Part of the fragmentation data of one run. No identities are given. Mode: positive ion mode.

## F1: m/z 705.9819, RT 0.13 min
strong (>30%): 644.0121 705.9826
medium (5-30%): 582.0172 602.0182 603.0361 622.0271 623.0297 645.0192

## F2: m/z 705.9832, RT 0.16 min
strong (>30%): 644.0095 705.9810
medium (5-30%): 582.0162 602.0242 622.0298 645.0126
weak (<5%): 685.9667

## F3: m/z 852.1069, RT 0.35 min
strong (>30%): 231.0843 644.0087
medium (5-30%): 232.0866 645.0134

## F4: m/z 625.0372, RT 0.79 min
strong (>30%): 622.0285
medium (5-30%): 540.0064 623.0318
weak (<5%): 393.9713 455.9887 475.9945 477.9903 558.0159

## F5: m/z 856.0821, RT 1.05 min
strong (>30%): 235.0577
medium (5-30%): 236.0616 644.0112 645.0031
weak (<5%): 233.0800 239.0917

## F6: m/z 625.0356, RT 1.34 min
strong (>30%): 622.0290
medium (5-30%): 540.0060 623.0322
weak (<5%): 393.9703 455.9874 475.9933 477.9904 558.0168

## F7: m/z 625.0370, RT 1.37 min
strong (>30%): 622.0291
medium (5-30%): 540.0062 623.0319
weak (<5%): 393.9719 475.9944 477.9895 558.0169

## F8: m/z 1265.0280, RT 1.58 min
strong (>30%): 644.0106
medium (5-30%): 226.9529 645.0131 923.3893
weak (<5%): 646.0144

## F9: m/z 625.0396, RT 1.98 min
strong (>30%): 622.0286
medium (5-30%): 540.0060 623.0318
weak (<5%): 393.9714 455.9883 475.9942 477.9902 558.0170

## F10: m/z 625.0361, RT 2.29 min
strong (>30%): 622.0288
medium (5-30%): 540.0057 623.0312
weak (<5%): 393.9706 455.9877 475.9948 477.9888 558.0164

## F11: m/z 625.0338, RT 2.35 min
strong (>30%): 622.0288
medium (5-30%): 540.0060 623.0318
weak (<5%): 393.9713 455.9894 475.9951 477.9890 558.0161

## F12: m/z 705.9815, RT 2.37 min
strong (>30%): 622.0302 644.0078 705.9741
medium (5-30%): 602.0230 623.0389 645.0031

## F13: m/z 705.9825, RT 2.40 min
strong (>30%): 644.0093
medium (5-30%): 88.0758 602.0115 622.0269 645.0115 705.9805

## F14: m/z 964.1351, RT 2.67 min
strong (>30%): 644.0097
medium (5-30%): 343.1135 645.0206
weak (<5%): 644.1060

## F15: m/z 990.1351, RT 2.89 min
strong (>30%): 369.1154 644.0097
medium (5-30%): 370.1199
weak (<5%): 371.1231 387.1223 645.0209

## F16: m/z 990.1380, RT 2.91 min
strong (>30%): 369.1157
medium (5-30%): 370.1180 644.0121
weak (<5%): 371.1227 387.1281 645.0178

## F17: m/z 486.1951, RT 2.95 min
strong (>30%): 140.0679
medium (5-30%): 102.0898 141.0698

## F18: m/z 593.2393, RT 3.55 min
strong (>30%): 593.2439
medium (5-30%): 221.0730 285.1312 349.1113 431.1606 447.1859 448.1869

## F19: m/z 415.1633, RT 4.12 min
strong (>30%): 227.0588 245.0695 263.0801
medium (5-30%): 209.0470 228.0622 246.0749 264.0832 281.0908
weak (<5%): 153.0220 171.0291 189.0420 207.0501 217.0856 413.2078

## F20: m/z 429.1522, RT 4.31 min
strong (>30%): 232.0704 429.1539
medium (5-30%): 217.0416 233.0746 234.0848 427.2362
weak (<5%): 168.9347 426.2274

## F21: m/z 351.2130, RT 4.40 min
strong (>30%): 351.2128
medium (5-30%): 119.0874 120.0454 124.0879 162.0893 178.0889 243.9381 333.1683 333.2065 349.1574 349.1956
weak (<5%): 133.0632 235.1010 335.2156

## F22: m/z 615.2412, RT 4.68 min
strong (>30%): 615.2416
weak (<5%): 335.0969

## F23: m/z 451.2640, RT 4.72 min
strong (>30%): 449.2485 451.2673
medium (5-30%): 123.0410 140.0699 251.1241 393.1859 433.2528 435.2715 449.2097

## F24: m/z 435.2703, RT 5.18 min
strong (>30%): 435.2698
medium (5-30%): 227.1261 319.1487 335.1877 377.1951 433.2178 433.2567
weak (<5%): 157.0857 295.1518 383.2066 417.2511

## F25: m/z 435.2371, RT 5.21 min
strong (>30%): 319.1542 433.2530 435.2414
medium (5-30%): 109.1010 125.0951 157.0850 173.1309 191.1279 227.1298 245.1398 320.1556 361.1603 377.1958 417.2574

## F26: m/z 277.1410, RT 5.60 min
strong (>30%): 201.0464
medium (5-30%): 84.9592 173.0528 194.9357 202.0510 219.0561
weak (<5%): 99.9875 117.0686 149.0188 151.1093 158.9266 212.9474 277.1406

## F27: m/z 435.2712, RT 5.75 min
strong (>30%): 435.2702
medium (5-30%): 140.0686 335.1846 433.2542
weak (<5%): 109.1032 233.1542

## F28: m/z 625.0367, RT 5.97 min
strong (>30%): 622.0286
medium (5-30%): 540.0059 623.0319
weak (<5%): 393.9714 455.9868 475.9941 477.9897 558.0162

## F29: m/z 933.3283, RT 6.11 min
strong (>30%): 933.3333
medium (5-30%): 158.9652 177.0544 739.2869 740.2724

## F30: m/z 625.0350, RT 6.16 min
strong (>30%): 622.0284
medium (5-30%): 540.0065 623.0323
weak (<5%): 393.9706 455.9886 475.9945 477.9896 558.0192

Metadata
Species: Homo sapiens
Acquired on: maXis
Preparation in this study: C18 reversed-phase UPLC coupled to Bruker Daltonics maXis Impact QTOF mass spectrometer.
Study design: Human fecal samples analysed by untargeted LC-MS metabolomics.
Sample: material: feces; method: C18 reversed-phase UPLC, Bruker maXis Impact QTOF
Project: ONR - Human- QTOF
